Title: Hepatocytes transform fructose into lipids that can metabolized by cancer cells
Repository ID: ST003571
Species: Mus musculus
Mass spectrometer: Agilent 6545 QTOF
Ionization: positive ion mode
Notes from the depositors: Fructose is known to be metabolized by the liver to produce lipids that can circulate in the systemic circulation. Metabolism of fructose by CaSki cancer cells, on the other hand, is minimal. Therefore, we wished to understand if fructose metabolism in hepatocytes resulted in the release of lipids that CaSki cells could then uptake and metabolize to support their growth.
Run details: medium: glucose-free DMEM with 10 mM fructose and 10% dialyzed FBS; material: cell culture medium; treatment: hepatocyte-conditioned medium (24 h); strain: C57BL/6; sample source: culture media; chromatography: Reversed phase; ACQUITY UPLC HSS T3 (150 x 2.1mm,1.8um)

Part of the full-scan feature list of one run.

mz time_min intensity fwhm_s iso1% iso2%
473.4 2.60 8.4e2 9 38 -
231.2 2.63 1.3e3 5 - -
288.3 2.72 2.4e3 6 - -
219.2 2.75 1.3e3 3 - -
456.3 2.77 1.1e3 8 - -
470.3 2.78 7.5e2 6 - -
369.2 2.79 1.3e3 7 - -
280.2 2.80 4.4e3 6 - -
327.1 2.80 1.4e3 8 28 -
219.2 2.81 3.6e3 4 21 -
281.2 2.83 8.8e2 7 - -
159.0 2.90 3.6e3 323 - -
572.9 2.90 1.7e3 489 - -
499.4 2.91 8.3e2 6 - -
609.4 2.92 7.1e2 9 - -
295.2 2.93 6.3e2 11 - -
449.1 2.94 8.2e2 7 - -
515.4 3.00 1.7e3 6 - -
625.4 3.00 6.8e2 6 - -
352.9 3.01 3.1e3 233 - -
501.4 3.02 2.8e3 12 - -
487.4 3.03 1.7e3 12 35 -
726.8 3.03 1.3e3 145 - -
516.4 3.03 7.0e2 11 - -
502.4 3.05 1.0e3 11 27 -
1298.7 3.05 6.8e2 139 - -
587.4 3.05 6.7e2 11 - -
565.4 3.06 8.0e2 11 - -
603.4 3.06 6.8e2 8 - -
565.9 3.06 6.1e2 10 46 -
334.2 3.09 6.2e2 7 - -
264.2 3.09 6.2e2 4 - -
748.8 3.09 1.2e3 34 - -
1276.7 3.09 6.0e2 43 - -
245.2 3.10 1.0e3 7 - -
543.3 3.10 7.6e2 13 - -
521.3 3.10 7.2e2 14 - -
581.4 3.10 6.7e2 9 - -
559.9 3.10 6.1e2 8 - -
543.8 3.10 5.9e2 11 - -
559.4 3.14 7.5e2 11 - -
499.3 3.15 6.9e2 13 - -
371.3 3.18 4.5e3 7 26 -
537.4 3.18 8.9e2 11 - -
269.3 3.18 6.3e2 6 - -
515.9 3.19 6.6e2 7 - -
268.3 3.20 2.0e3 7 - -
936.6 3.24 7.6e2 11 - -
1078.8 3.24 6.9e2 15 - -
493.4 3.24 8.3e2 10 - -
892.5 3.27 1.3e3 11 - -
471.3 3.27 7.6e2 10 - -
449.3 3.30 7.6e2 8 - -
848.5 3.32 1.4e3 11 41 -
804.5 3.33 1.2e3 13 68 -
836.6 3.34 6.4e2 10 51 -
286.3 3.36 1.4e3 9 - -
427.3 3.36 6.2e2 8 - -
760.5 3.40 1.0e3 12 52 -
792.6 3.41 8.8e2 10 49 -
748.5 3.48 1.3e3 10 45 -
483.4 3.49 1.1e3 6 33 -
716.4 3.49 9.4e2 11 50 -
469.4 3.53 7.1e2 5 - -
704.5 3.54 1.5e3 9 41 -
672.4 3.58 8.2e2 10 - -
660.5 3.60 1.9e3 9 33 -
529.4 3.62 1.2e3 19 - -
515.4 3.63 2.9e3 16 - -
501.4 3.63 1.9e3 16 33 -
314.3 3.64 2.2e3 9 - -
616.5 3.66 2.1e3 9 - -
286.3 3.66 1.2e3 6 - -
268.3 3.67 1.8e3 10 - -
568.3 3.67 1.0e3 7 - -
617.5 3.68 8.1e2 7 - -
516.4 3.69 8.4e2 16 - -
572.4 3.75 2.5e3 9 40 -
528.4 3.81 3.1e3 9 - -
374.9 3.82 1.9e3 307 - -
362.3 3.82 6.0e2 10 - -
924.8 3.85 1.0e3 130 - -
902.8 3.88 7.5e2 32 - -
544.3 3.89 1.3e3 7 - -
484.4 3.90 3.5e3 9 32 -
748.8 3.90 1.3e3 92 - -
441.4 3.95 8.6e2 10 - -
440.4 3.97 3.6e3 9 - -
520.3 4.02 1.3e3 8 - -
396.3 4.05 2.7e3 9 - -
371.2 4.06 1.2e3 8 - -
379.3 4.07 1.2e3 6 - -
397.3 4.07 6.8e2 8 - -
335.3 4.12 1.3e3 8 26 -
352.3 4.13 1.4e3 8 22 -
291.3 4.20 9.9e2 7 - -
854.6 4.27 6.4e2 10 - -
810.6 4.35 9.9e2 11 - -
369.1 4.40 1.1e3 6 24 -
766.5 4.40 1.1e3 10 - -
530.4 4.41 7.1e2 13 - -
543.5 4.43 8.3e2 6 - -
515.4 4.45 1.4e3 15 37 -
529.4 4.46 1.7e3 13 - -
372.3 4.49 9.6e2 8 - -
330.3 4.50 7.1e2 12 - -
722.5 4.51 1.3e3 10 44 -
496.3 4.51 1.3e3 7 28 -
792.8 4.53 6.3e2 82 - -
533.3 4.58 7.0e2 9 - -
679.5 4.59 6.4e2 10 - -
590.3 4.62 3.6e3 9 40 11
600.5 4.62 8.1e2 14 45 -
678.5 4.63 1.4e3 11 - -
249.1 4.64 1.6e3 9 - -
576.3 4.64 1.8e4 9 35 8
489.2 4.64 1.2e4 9 29 6
369.2 4.64 1.5e3 9 30 -
562.3 4.64 7.7e2 8 - -
506.3 4.65 3.8e3 9 30 -
946.8 4.65 8.8e2 349 - -
634.5 4.68 1.5e3 10 - -
556.4 4.69 1.0e3 16 - -
635.5 4.70 7.0e2 9 - -
283.3 4.74 7.1e2 16 - -
399.4 4.79 1.2e3 8 - -
590.4 4.79 1.7e3 9 31 -
283.3 4.80 9.7e2 4 - -
283.3 4.84 8.7e2 4 - -
512.4 4.85 1.3e3 14 31 -
546.4 4.89 1.5e3 9 30 -
748.8 4.89 1.2e3 33 - -
952.6 4.89 6.5e2 10 62 -
496.3 4.92 8.3e3 7 24 5
283.3 4.92 7.5e2 2 - -
468.4 4.93 1.1e3 16 - -
908.6 4.96 6.6e2 13 - -
502.4 4.97 1.2e3 10 32 -
283.3 4.97 9.7e2 3 - -
283.3 5.02 9.9e2 5 - -
424.4 5.05 9.7e2 16 24 -
864.5 5.08 6.7e2 13 - -
282.3 5.18 5.3e3 33 - -
283.3 5.24 1.2e3 27 - -
321.2 5.25 1.4e3 11 - -
281.2 5.29 1.5e3 9 - -
522.4 5.37 6.7e2 9 - -
614.5 5.41 7.7e2 28 - -
293.3 5.42 8.8e2 6 - -
770.8 5.51 1.1e3 468 - -
570.5 5.52 1.0e3 24 32 -
748.8 5.53 1.1e3 10 - -
283.3 5.55 1.1e3 5 - -
328.4 5.56 7.6e2 10 - -
282.3 5.57 5.7e3 24 - -
526.4 5.59 1.0e3 25 - -
792.8 5.71 7.3e2 62 - -
282.3 5.74 5.9e3 10 - -
482.4 5.76 1.0e3 24 36 -
314.2 5.77 1.1e3 7 27 -
281.2 5.81 8.3e2 7 - -
282.3 5.82 5.6e3 3 - -
438.4 5.82 8.3e2 28 - -
321.2 5.83 1.3e3 8 - -
748.8 5.83 1.1e3 7 - -
356.4 6.00 1.8e3 12 - -
328.4 6.03 8.6e2 12 - -
748.8 6.07 1.0e3 10 - -
310.3 6.08 1.1e3 13 - -
968.8 6.10 7.3e2 165 - -
748.8 6.11 1.1e3 8 - -
441.4 6.23 6.4e2 9 - -
336.3 6.24 1.7e3 9 - -
376.3 6.25 7.4e2 7 - -
748.8 6.29 1.1e3 7 - -
576.3 6.37 1.4e3 7 36 -
590.3 6.39 1.5e3 7 26 -
433.2 6.39 7.9e2 7 - -
748.8 6.45 1.0e3 5 - -
352.3 6.54 1.1e3 8 - -
570.5 6.55 6.3e2 14 - -
748.8 6.57 9.5e2 4 - -
792.8 6.58 7.7e2 93 - -
283.3 6.61 1.5e3 66 - -
748.8 6.63 9.2e2 2 - -
526.4 6.68 7.4e2 14 - -
748.8 6.73 1.0e3 11 - -
482.4 6.82 7.9e2 9 - -
411.2 6.82 6.7e2 8 - -
498.3 6.85 6.1e2 6 - -
748.8 6.92 8.6e2 8 - -
427.4 7.07 6.7e2 9 - -
283.3 7.07 1.5e3 45 - -
748.8 7.10 1.0e3 8 - -
748.8 7.19 9.4e2 4 - -
748.8 7.40 1.0e3 16 - -
752.4 7.42 9.8e2 7 - -
918.6 7.42 6.7e2 7 49 -
710.4 7.42 6.2e2 7 - -
637.3 7.43 2.7e4 6 32 6
